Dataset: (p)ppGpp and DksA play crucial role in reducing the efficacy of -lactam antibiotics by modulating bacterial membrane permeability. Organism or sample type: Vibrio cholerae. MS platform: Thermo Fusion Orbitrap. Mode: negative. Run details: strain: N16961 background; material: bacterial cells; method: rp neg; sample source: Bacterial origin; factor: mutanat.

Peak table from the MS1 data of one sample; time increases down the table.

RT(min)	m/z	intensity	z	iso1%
6.07	259.1301	1.2e4	-	-
6.07	136.8629	1.0e4	-	-
6.07	146.0457	4.3e3	-	-
6.07	524.8492	4.2e3	-	-
6.10	456.8617	5.9e3	-	-
6.10	388.8913	5.4e3	-	-
6.10	313.8806	4.8e3	-	-
6.10	249.9050	4.1e3	-	-
6.10	154.9327	4.0e3	-	-
6.10	159.8786	3.2e3	-	-
6.10	160.8436	3.1e3	-	-
6.10	428.8716	3.0e3	-	-
6.13	152.9784	1.8e4	-	-
6.13	507.8760	6.3e3	-	-
6.13	128.8779	4.2e3	-	-
6.13	101.9336	4.2e3	-	-
6.16	343.8938	8.9e3	-	-
6.16	547.8567	4.8e3	-	-
6.16	615.8443	4.4e3	-	-
6.16	485.8871	4.1e3	-	-
6.16	88.0120	4.0e3	-	-
6.16	520.8372	4.0e3	-	-
6.16	185.1183	3.4e3	-	-
6.16	127.0016	3.1e3	-	-
6.19	440.8895	5.0e3	-	-
6.19	232.9445	4.5e3	-	-
6.19	133.0141	4.4e3	-	-
6.19	535.0848	3.4e3	-	-
6.22	115.0147	5.3e3	-	-
6.22	250.9950	4.0e3	-	-
6.22	127.0763	3.1e3	-	-
6.22	147.9700	3.0e3	-	-
6.22	365.8836	2.8e3	-	-
6.25	598.1610	2.4e4	1	14
6.25	136.8629	8.4e3	-	-
6.25	182.8966	8.2e3	-	-
6.25	189.9315	7.5e3	-	-
6.25	112.0231	3.7e3	-	-
6.25	213.1133	2.9e3	-	-
6.28	392.8684	6.2e3	-	-
6.28	224.9089	4.3e3	-	-
6.28	525.1286	3.8e3	-	-
6.28	387.8758	3.7e3	-	-
6.28	191.9303	3.5e3	-	-
6.28	271.8351	3.5e3	-	-
6.28	122.8940	3.4e3	-	-
6.28	728.2284	3.3e3	-	-
6.28	461.8815	3.0e3	-	-
6.28	297.9008	2.8e3	-	-
6.31	415.2201	8.6e3	-	-
6.31	172.0978	4.6e3	-	-
6.31	167.8366	4.4e3	-	-
6.31	158.8466	3.9e3	-	-
6.31	206.9886	3.6e3	-	-
6.31	150.9987	3.0e3	-	-
6.31	159.9818	2.9e3	-	-
6.31	622.1194	2.8e3	-	-
6.34	82.9717	3.6e4	-	-
6.34	192.9934	7.5e3	-	-
6.34	365.8493	3.7e3	-	-
6.34	142.9924	3.3e3	-	-
6.34	279.8669	3.2e3	-	-
6.34	111.0086	3.2e3	-	-
6.34	218.9824	3.1e3	-	-
6.34	322.8931	3.0e3	-	-
6.34	177.0404	2.8e3	-	-
6.37	616.6875	2.0e4	2	61
6.37	170.8708	1.3e4	-	-
6.37	427.2201	1.2e4	-	-
6.37	453.0817	6.7e3	-	-
6.37	114.9896	6.5e3	-	-
6.37	324.8812	4.0e3	-	-
6.37	428.8716	4.0e3	-	-
6.40	173.5500	6.2e3	-	-
6.40	453.8675	4.6e3	-	-
6.40	364.8780	4.3e3	-	-
6.40	191.9317	3.5e3	-	-
6.40	498.9162	3.5e3	-	-
6.40	185.8657	3.2e3	-	-
6.40	299.0162	3.1e3	-	-
6.40	357.8731	2.7e3	-	-
6.43	511.8531	5.6e3	-	-
6.43	606.6549	4.8e3	-	-
6.43	141.0190	4.0e3	-	-
6.43	187.8735	3.6e3	-	-
6.43	199.0612	3.3e3	-	-
6.43	289.9344	2.9e3	-	-
6.46	134.0471	3.3e4	-	-
6.46	267.0099	4.2e3	-	-
6.46	112.0038	4.1e3	-	-
6.46	147.9701	3.9e3	-	-
6.49	90.9927	1.7e4	-	-
6.49	270.9710	5.4e3	-	-
6.49	91.2348	5.4e3	-	-
6.49	388.8740	4.5e3	-	-
6.49	615.8441	4.3e3	-	-
6.49	235.9087	3.2e3	-	-
6.52	365.8887	4.5e3	-	-
6.52	303.8963	3.2e3	-	-
6.52	155.0349	2.9e3	-	-
